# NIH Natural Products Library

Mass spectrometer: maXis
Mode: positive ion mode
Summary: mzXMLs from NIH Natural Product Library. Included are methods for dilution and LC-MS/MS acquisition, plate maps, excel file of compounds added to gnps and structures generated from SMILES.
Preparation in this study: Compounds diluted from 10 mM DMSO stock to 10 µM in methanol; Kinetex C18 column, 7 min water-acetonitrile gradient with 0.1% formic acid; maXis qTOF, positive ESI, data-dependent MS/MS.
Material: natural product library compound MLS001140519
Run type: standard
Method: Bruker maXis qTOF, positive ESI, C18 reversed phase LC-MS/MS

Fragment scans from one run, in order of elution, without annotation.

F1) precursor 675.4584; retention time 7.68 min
**over 60%** 675.4594
**25 to 60%** 129.9847, 134.9993, 158.9630, 184.8829, 197.9861, 243.1267, 252.8929, 267.1930, 310.0583, 319.1838, 404.2899, 415.2765, 419.2159, 469.3310, 475.3000, 477.4242, 499.3087, 501.6062, 519.3089, 533.3813, 533.5882, 538.4033, 539.3887, 555.4289, 578.8371
**5 to 25%** 318.8745, 406.2291

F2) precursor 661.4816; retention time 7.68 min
**over 60%** 661.4799
**25 to 60%** 113.1334, 119.0972, 136.8976, 174.9554, 179.9717, 185.8923, 200.8557, 229.8839, 243.9373, 253.8750, 320.8750, 348.1411, 350.9356, 370.7828, 409.7668, 476.3941, 491.3577, 495.2699, 528.5750, 552.3421, 577.1241, 588.4680, 624.5289, 639.4639, 658.4612, 659.4063, 659.4620

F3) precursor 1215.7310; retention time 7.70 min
**over 60%** 1215.7416
**5 to 25%** 107.9650, 226.9454, 242.9254, 266.1111, 314.0985, 329.2469, 336.1333, 362.9230, 420.8619, 421.8449, 451.1983, 537.3747, 577.7993, 612.9847, 618.7389, 729.2183, 736.8052, 738.4755, 758.6281, 772.6932, 787.7363, 792.4355, 831.6913, 847.5157, 925.4139, 1162.0494, 1211.6399

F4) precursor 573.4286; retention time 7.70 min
**over 60%** 573.4332
**5 to 25%** 119.0887, 123.0833, 123.9437, 239.0909, 247.0968, 250.1754, 251.0860, 271.9151, 274.0723, 283.2719, 284.8149, 301.1934, 315.2283, 371.1590, 380.1429, 385.2356, 404.0984, 423.2114, 476.8553, 489.3487, 489.6570, 493.4474, 531.2514, 543.8533, 551.0573, 556.0818, 571.8489

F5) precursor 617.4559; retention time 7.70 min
**over 60%** 617.4609
**25 to 60%** 240.9584
**5 to 25%** 107.9692, 122.9354, 133.0847, 158.9768, 192.1931, 259.1700, 262.1230, 271.1608, 289.0662, 310.3041, 311.3111, 341.1804, 371.1590, 409.1391, 410.1623, 451.3505, 487.3607, 521.3617, 531.4166, 564.7700, 577.3401, 579.3504, 583.8911, 597.7217, 610.4650, 615.1400

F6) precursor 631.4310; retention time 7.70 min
**over 60%** 631.4349
**5 to 25%** 107.9692, 128.8460, 158.9704, 181.9532, 182.8940, 184.8985, 226.9605, 233.9122, 284.8116, 308.9557, 345.1660, 347.1582, 353.2628, 359.8772, 388.7083, 424.9779, 432.4201, 456.8386, 499.4384, 541.4008, 594.7135, 612.4084, 627.6572, 628.3979, 629.3687, 629.4236, 629.4735

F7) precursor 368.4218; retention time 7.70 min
**over 60%** 368.4250
**5 to 25%** 155.8753, 156.1786, 165.0796, 165.9784, 184.8831, 191.1956, 278.8675, 282.2879, 293.0627, 293.1070, 295.1482, 324.3412

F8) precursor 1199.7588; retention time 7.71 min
**over 60%** 1199.7689
**5 to 25%** 145.9572, 158.9701, 216.9273, 219.1885, 226.9525, 270.9773, 286.9687, 301.2101, 310.8407, 334.1221, 336.8380, 357.1676, 357.3520, 371.1628, 437.1802, 469.9398, 521.8480, 537.3835, 545.7533, 618.5062, 683.7091, 689.0224, 812.7787, 921.5884, 1119.5334, 1126.9041, 1179.0658

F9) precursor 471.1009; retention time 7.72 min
**over 60%** 172.1157
**25 to 60%** 116.0547, 173.1198
**5 to 25%** 95.0846, 118.0593, 120.8411, 121.1016, 128.1397, 156.9454, 174.1087, 185.0452, 195.9804, 202.8605, 226.9660, 228.9704, 252.8928, 254.0557, 270.0046, 285.0294, 286.0397, 289.2485, 331.1595, 396.1535, 437.2627, 455.3713, 464.3383, 469.2575, 469.4300

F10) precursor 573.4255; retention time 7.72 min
**over 60%** 573.4330
**5 to 25%** 115.9664, 123.1294, 132.9857, 156.9902, 184.8828, 200.9543, 239.2413, 302.9362, 308.1476, 308.9552, 350.3764, 372.1636, 373.1780, 399.7485, 429.0694, 429.1931, 434.2547, 440.1391, 454.5350, 465.0591, 485.2663, 510.1200, 544.5302, 559.7665, 563.3935, 571.3864, 571.5148

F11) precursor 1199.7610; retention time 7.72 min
**over 60%** 1199.7676
**25 to 60%** 755.6585, 921.5856
**5 to 25%** 125.9368, 209.0412, 219.1840, 220.1722, 226.9512, 243.9422, 262.9319, 296.9901, 357.1557, 380.8256, 385.8836, 503.2075, 517.0660, 522.8433, 577.5113, 596.8597, 651.0257, 662.4044, 702.8717, 735.2327, 853.4229, 899.6388, 954.5850, 1016.2545, 1145.4916

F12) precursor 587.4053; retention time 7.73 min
**over 60%** 184.8855, 199.1667, 241.1538, 473.2670, 519.2361, 555.8462, 584.8652, 585.3933
**25 to 60%** 181.9529, 182.8910, 250.1719, 308.1197, 312.8294, 320.8571, 371.2274, 382.1745, 390.7744, 457.0037, 463.2067, 472.8514, 515.7499, 517.6772, 519.2860, 529.4080, 541.3859, 549.5856, 573.3481, 585.3560

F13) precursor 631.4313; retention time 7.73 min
**over 60%** 631.4391
**25 to 60%** 123.0786, 158.9626, 181.1001, 210.9592, 226.9538, 229.0818, 235.0119, 242.1779, 281.0582, 288.1765, 302.2334, 306.9400, 310.3386, 325.1889, 359.8690, 370.7674, 397.2137, 448.7657, 499.3174, 547.3483, 564.3812, 622.6649, 628.3931, 628.9083, 629.3426, 629.3912, 629.4236

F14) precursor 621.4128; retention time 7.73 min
**over 60%** 618.4680, 621.4191
**25 to 60%** 133.9860, 158.9615, 168.9425, 184.8963, 240.9746, 246.8430, 310.3281, 311.2895, 320.8606, 329.2427, 340.3495, 341.3652, 346.1756, 354.8387, 358.3792, 361.2295, 390.0036, 409.1424, 437.2294, 484.1446, 485.2488, 502.2704, 583.4044, 619.3003, 619.4261, 619.5274

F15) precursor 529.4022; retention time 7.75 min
**over 60%** 529.4073
**5 to 25%** 112.9640, 121.0621, 158.9614, 191.0769, 211.0950, 223.1174, 284.2737, 311.2964, 342.2650, 357.1555, 361.3693, 390.2629, 405.6794, 413.1981, 415.8360, 423.8535, 454.1191, 482.3821, 483.3782, 486.3759, 486.8457, 489.1979, 509.3019, 513.3929, 526.3303, 526.7504, 526.8281

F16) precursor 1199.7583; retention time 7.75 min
**over 60%** 1199.7638
**25 to 60%** 219.1644
**5 to 25%** 133.9836, 158.9689, 160.9752, 179.0462, 226.9611, 242.9248, 311.9323, 379.9054, 416.9488, 430.9181, 440.1514, 444.8068, 507.7446, 565.6583, 595.2704, 621.2897, 623.7825, 732.4428, 827.5334, 921.5953, 922.5685, 942.7291, 984.6470, 1020.1978, 1178.0177, 1193.2726

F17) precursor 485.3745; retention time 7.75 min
**over 60%** 485.3813
**5 to 25%** 142.9368, 144.9367, 184.8881, 200.1031, 227.2629, 244.0739, 263.8685, 272.7159, 345.1246, 375.4111, 383.7634, 411.1979, 414.2750, 468.3265, 471.3463, 483.2776
**up to 5%** 248.9016, 335.6620, 361.3579

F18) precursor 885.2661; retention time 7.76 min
**over 60%** 172.1167, 473.1029
**25 to 60%** 116.0526, 471.1053, 472.1090, 474.1069, 475.0984
**5 to 25%** 117.0541, 128.1452, 173.1195, 270.0233, 286.0349, 288.0354, 476.1045, 477.0900
**up to 5%** 107.9669, 118.0448, 140.8825, 174.1129, 175.1103, 269.3345, 289.0216, 289.0475, 309.3470, 374.0703, 471.0007, 473.9371, 666.8063

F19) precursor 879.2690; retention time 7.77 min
**over 60%** 471.1068
**25 to 60%** 172.1163, 472.1088, 473.1043
**5 to 25%** 116.0532, 128.1448, 268.0256, 474.1073, 475.0973
**up to 5%** 286.0372, 288.0364

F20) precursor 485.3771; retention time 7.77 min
**over 60%** 485.3838
**5 to 25%** 109.0721, 128.9476, 142.9383, 145.9546, 172.1108, 197.0603, 231.0170, 243.1640, 278.0203, 285.2480, 330.1645, 337.2578, 342.2691, 360.3489, 394.4461, 396.1675, 408.1449, 432.4403, 441.3427, 450.9400, 456.5531, 483.3218, 483.4663
**up to 5%** 252.7885, 451.5319

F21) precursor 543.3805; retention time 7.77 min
**over 60%** 184.8878, 417.0225, 541.3492
**25 to 60%** 99.0831, 122.0937, 186.9073, 193.0129, 208.2077, 289.1640, 306.8216, 326.1840, 350.9804, 370.8941, 375.1725, 389.2771, 389.8820, 404.1620, 417.2786, 460.2262, 481.4685, 485.2710, 497.4028, 498.2954, 498.3842, 502.3376, 506.3424, 528.2504, 540.1459

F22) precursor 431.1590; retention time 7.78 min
**over 60%** 311.3023
**25 to 60%** 117.0557, 122.0959, 158.9680, 184.8857, 242.2958, 310.6965, 312.2991, 428.3444, 429.3148, 429.3583
**5 to 25%** 150.1050, 163.1518, 221.8975, 313.2135, 383.3429

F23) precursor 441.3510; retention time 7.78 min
**over 60%** 175.0108, 185.8856, 228.8140, 247.0630, 249.8510, 270.3254, 325.2645, 334.3474, 413.0813
**25 to 60%** 99.0474, 184.8921, 186.0946, 233.1566, 258.0815, 360.2242, 378.1041, 399.2594, 405.3191, 425.4740, 438.2249, 438.4874, 438.5208, 439.3422, 439.5049, 439.7720

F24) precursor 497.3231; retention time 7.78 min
**over 60%** 116.0522, 123.9414, 129.9848, 155.1578, 158.0945, 158.9666, 180.2094, 184.8884, 185.8883, 226.9512, 359.2729, 386.1772, 426.2256, 435.9779, 453.4200, 465.2096
**25 to 60%** 167.9920, 270.2763, 294.9393, 301.0307, 318.8568, 345.7908, 369.2105, 457.3359, 473.2110, 495.3010, 495.3630
**5 to 25%** 495.3940

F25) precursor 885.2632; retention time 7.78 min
**over 60%** 473.1041
**25 to 60%** 172.1147, 471.1087, 474.1065
**5 to 25%** 116.0595, 128.1439, 150.1782, 173.1168, 174.1116, 198.8580, 205.2003, 208.0785, 266.8516, 270.0289, 288.0288, 311.9397, 342.2212, 346.8130, 374.3171, 397.1465, 398.1586, 472.1084, 475.0235, 475.1017, 476.0921, 481.7349, 517.7817, 881.5598

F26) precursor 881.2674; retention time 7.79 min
**over 60%** 172.1146, 471.1073, 473.1067
**5 to 25%** 116.0530, 174.1155, 268.0287, 286.0367, 472.1095, 474.1049, 475.1012, 476.0931
**up to 5%** 117.0578, 128.1438, 142.1778, 160.9147, 173.1202, 175.1152, 187.8854, 192.0191, 270.0235, 287.0444, 287.1605, 290.0354, 321.8633, 331.3589, 348.9995, 470.8666, 472.4406

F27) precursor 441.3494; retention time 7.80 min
**over 60%** 441.3550
**5 to 25%** 176.9487, 177.0916, 245.0296, 300.2852, 311.3001, 314.1334, 315.2243, 347.2319, 357.0806, 371.1679, 399.2355, 424.2145, 438.5123
**up to 5%** 200.7654, 294.0308

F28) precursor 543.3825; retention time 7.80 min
**over 60%** 543.3797
**25 to 60%** 138.0527, 178.1049, 184.8883, 200.8670, 276.0959, 281.9232, 285.8163, 320.7966, 354.2131, 363.9280, 423.3336, 451.8617, 463.1855, 520.4752, 524.7338, 540.3585, 540.4002, 541.3604, 541.5284
**5 to 25%** 107.9711, 112.9598, 158.9665, 187.0569, 300.9408, 316.9901, 486.3017, 541.4833

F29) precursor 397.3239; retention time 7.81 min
**over 60%** 105.0707, 154.0590, 169.0745, 190.9973, 215.0053, 225.0452, 283.2682, 299.1653, 370.2465
**25 to 60%** 140.1442, 221.0740, 227.9597, 254.2652, 346.8982, 374.7484, 395.1697
**5 to 25%** 379.3241

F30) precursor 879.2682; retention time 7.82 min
**over 60%** 471.1066
**25 to 60%** 172.1157, 473.1063
**5 to 25%** 106.9724, 116.0528, 128.1421, 150.1097, 158.9629, 173.1163, 182.8909, 223.8046, 266.0196, 277.1081, 284.2569, 284.9452, 286.0369, 288.0339, 312.3788, 357.9608, 364.3492, 398.1819, 471.1907, 472.1102, 473.1628, 474.1024, 475.0980, 619.7626, 877.5660

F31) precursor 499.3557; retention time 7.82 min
**over 60%** 128.1418, 148.0853, 158.9639, 184.8096, 184.8953, 204.0782, 216.0043, 250.8773, 366.3768, 386.8497, 427.9073, 496.5636
**25 to 60%** 196.1976, 228.2601, 252.8831, 287.0354, 371.1620, 371.2118, 385.1604, 395.7353, 456.3781, 489.9068, 493.3401
**5 to 25%** 175.9227, 372.7818, 484.1574

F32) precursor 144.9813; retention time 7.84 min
**over 60%** 121.9656, 131.9682
**25 to 60%** 103.9578, 104.9544, 117.0577, 123.9612, 132.0680, 133.9634

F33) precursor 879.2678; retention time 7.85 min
**over 60%** 172.1167, 471.1038, 473.0998
**25 to 60%** 475.1004
**5 to 25%** 107.9648, 116.0536, 158.9313, 171.9018, 173.1069, 174.1034, 188.0981, 190.0685, 212.0793, 265.9644, 266.0164, 268.0314, 270.9832, 286.0322, 319.2113, 382.2988, 384.9262, 397.1501, 470.9940, 471.1519, 472.1104, 474.1018, 536.9722, 541.8442

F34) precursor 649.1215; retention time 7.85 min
**over 60%** 158.9644, 195.0674, 243.9402, 603.4048, 647.4235, 647.4809
**25 to 60%** 121.0643, 158.0243, 169.0459, 213.0771, 221.1216, 226.9572, 255.1290, 261.1277, 281.2683, 299.0687, 306.8840, 346.1014, 388.8644, 442.1956, 461.1057, 491.0089, 501.4007, 537.3550, 578.5255, 605.4282, 613.4023, 645.4758

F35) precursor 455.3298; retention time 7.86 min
**over 60%** 101.1240, 116.0520, 252.8767, 283.2645, 293.2085, 295.0278, 371.1657, 409.3232, 415.2435
**25 to 60%** 296.1878, 304.1739, 453.2625, 453.3219
**5 to 25%** 239.0903, 363.0984, 378.6610

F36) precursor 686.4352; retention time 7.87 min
**over 60%** 166.0959, 216.9150, 257.9596, 319.2687, 333.1906, 391.1951, 684.4384, 684.4743
**25 to 60%** 144.0730, 158.9651, 177.1126, 200.8695, 219.1720, 226.9555, 236.9072, 251.1327, 257.9341, 260.9185, 274.1408, 283.2544, 297.2780, 311.3033, 459.8663, 596.3827, 619.4206, 670.7641, 683.4928, 683.9519

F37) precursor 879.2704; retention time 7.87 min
**over 60%** 471.1074, 473.1015
**25 to 60%** 116.0555, 172.1161, 226.9536, 474.1164
**5 to 25%** 128.1388, 158.9687, 172.1471, 214.0518, 214.9788, 249.1119, 267.9610, 288.0377, 313.2834, 347.7917, 387.0610, 395.4818, 415.7824, 441.3546, 454.1570, 472.1004, 475.1129, 478.8641, 502.8232, 539.3786, 809.5399, 875.6045

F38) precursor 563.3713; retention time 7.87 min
**over 60%** 561.3927
**25 to 60%** 158.9665, 202.8659, 226.9598, 279.1227, 282.2744, 299.1202, 311.3314, 327.2052, 346.7829, 357.9113, 369.2127, 374.2164, 397.1856, 451.2267, 471.3807, 501.3604, 561.2880, 561.3536
**5 to 25%** 184.8881, 281.2882, 282.3106, 374.9637, 447.3372, 475.3298, 543.3507, 547.3524, 552.8186

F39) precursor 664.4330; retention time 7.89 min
**over 60%** 664.4354
**25 to 60%** 311.2870
**5 to 25%** 121.0619, 121.0991, 144.0775, 158.9719, 168.9447, 171.0622, 174.1076, 184.8871, 227.1994, 237.1551, 283.2594, 284.2833, 301.2128, 312.2868, 327.0751, 339.2920, 396.8123, 420.2301, 443.2836, 444.7094, 471.1078, 492.2877, 520.3647, 628.8868, 661.5128, 662.4799

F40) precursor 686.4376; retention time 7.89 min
**over 60%** 99.9604, 107.9812, 223.0694, 226.9543, 228.1244, 240.8937, 242.8530, 243.9491, 268.1594, 277.1739, 299.1026, 301.1983, 326.2621, 327.1399, 329.2275, 359.8682, 360.0381, 402.9692, 419.2881, 660.3708, 683.4450, 683.5137, 684.4536
**25 to 60%** 298.8995, 312.8217, 340.2569, 666.3948, 674.7742

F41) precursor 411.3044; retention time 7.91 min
**over 60%** 411.3065
**25 to 60%** 123.9456, 164.0986, 184.8962, 200.9683, 259.1629, 295.2773, 302.1259, 307.2047, 350.1675, 371.1618, 372.1556, 392.7279
**5 to 25%** 402.2470

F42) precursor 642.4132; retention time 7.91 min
**over 60%** 642.4211
**5 to 25%** 129.9891, 130.8301, 144.0777, 172.9628, 221.1385, 221.1713, 242.8378, 252.9020, 256.1471, 282.8860, 283.2672, 284.2524, 288.0545, 320.1631, 330.8985, 343.8389, 367.8716, 371.1760, 411.1776, 416.2012, 464.1748, 546.5565, 573.3762, 579.1189, 639.4379, 639.9161, 640.4750

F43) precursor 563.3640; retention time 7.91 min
**over 60%** 561.3978
**25 to 60%** 151.0817, 226.9511, 509.0637
**5 to 25%** 136.0859, 153.0895, 185.0423, 188.9123, 189.9889, 197.0740, 254.9000, 297.1236, 314.2071, 323.9085, 329.1846, 331.2208, 369.2110, 372.1595, 387.2372, 391.1863, 433.3051, 457.3692, 487.7637, 495.2737, 542.9796, 550.6588, 560.4113, 561.4395

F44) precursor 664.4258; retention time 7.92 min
**over 60%** 664.4335
**25 to 60%** 311.2936, 662.4622
**5 to 25%** 97.0626, 116.0499, 135.0107, 174.9447, 183.9745, 185.8853, 216.9179, 226.9536, 242.8409, 265.1470, 278.2887, 279.1327, 283.2610, 295.1166, 309.2823, 310.8504, 313.1918, 383.1346, 413.1332, 419.1746, 474.1112, 523.6031, 543.4388, 661.4719, 662.3633

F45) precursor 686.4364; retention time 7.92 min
**over 60%** 686.4373
**25 to 60%** 108.9576, 158.9585, 173.0911, 184.8853, 199.1329, 215.1189, 229.1419, 260.9282, 283.1472, 283.2544, 284.8074, 289.0959, 303.1334, 312.3013, 329.2424, 376.3061, 411.3309, 415.2395, 443.2842, 460.3621, 480.9045, 501.8106, 503.2517, 521.1194, 534.0611, 615.3605, 642.9203

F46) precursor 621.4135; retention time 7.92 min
**over 60%** 621.4166
**25 to 60%** 618.3393, 619.3868
**5 to 25%** 109.8799, 212.0676, 220.1720, 261.0021, 265.9611, 284.2870, 315.0579, 333.1760, 340.3785, 348.0367, 395.7708, 401.1341, 411.1776, 417.3307, 456.1357, 495.5926, 545.3753, 548.1257, 579.3136, 579.5213, 593.7125, 618.4550, 618.6580, 619.4431, 619.5112

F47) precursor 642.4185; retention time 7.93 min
**over 60%** 642.4266
**25 to 60%** 283.2658
**5 to 25%** 107.9732, 147.9959, 155.0686, 177.1089, 184.8965, 215.2478, 228.1913, 230.0531, 233.2063, 255.2311, 274.2534, 284.2641, 336.7793, 387.2223, 404.3866, 420.1458, 440.7577, 508.2836, 575.3902, 576.6656, 606.9041, 618.0356, 634.3762, 634.6118, 639.4744, 640.4146

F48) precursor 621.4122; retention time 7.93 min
**over 60%** 621.4183
**25 to 60%** 311.3113, 340.3671, 619.4366
**5 to 25%** 117.0557, 134.9994, 161.1093, 188.9592, 219.1725, 242.9593, 265.9746, 283.2609, 310.3179, 312.0593, 314.2359, 385.2001, 467.3930, 513.2720, 577.3732, 578.3348, 579.3016, 587.3150, 602.2844, 615.6728, 618.3523, 618.4280, 618.4661, 619.1345

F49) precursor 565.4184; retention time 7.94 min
**over 60%** 563.3785
**25 to 60%** 226.9462, 538.2928
**5 to 25%** 121.1039, 151.0747, 155.9572, 158.9691, 179.0625, 179.0811, 199.1501, 200.8079, 213.0666, 238.9000, 273.1667, 280.8317, 281.2974, 284.2943, 295.0317, 310.3073, 320.8609, 326.1590, 333.2312, 365.2165, 386.0795, 455.4567, 527.1441, 561.4211, 563.5499

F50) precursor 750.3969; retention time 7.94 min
**over 60%** 709.3915, 711.3843
**25 to 60%** 693.3356, 695.3463, 710.3824, 712.4010, 747.4896, 747.5201, 747.5947, 748.4968, 748.5409, 748.5505
**5 to 25%** 133.1144, 182.0631, 184.8776, 205.0901, 234.1556, 237.1467, 239.1554, 243.9344, 281.1086, 315.0499, 384.2554, 523.3264, 587.1800, 709.2185, 713.3966, 747.0288

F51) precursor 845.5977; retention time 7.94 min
**over 60%** 845.6064
**25 to 60%** 785.5918
**5 to 25%** 108.0539, 134.1083, 177.0944, 193.0882, 205.0835, 208.1015, 210.0123, 217.0825, 218.0777, 233.0860, 235.1037, 267.0956, 279.0871, 280.0853, 297.0961, 311.2885, 417.2787, 450.1797, 505.3086, 618.4018, 666.9256, 673.5208, 786.7418, 842.6537, 843.0422, 843.6563
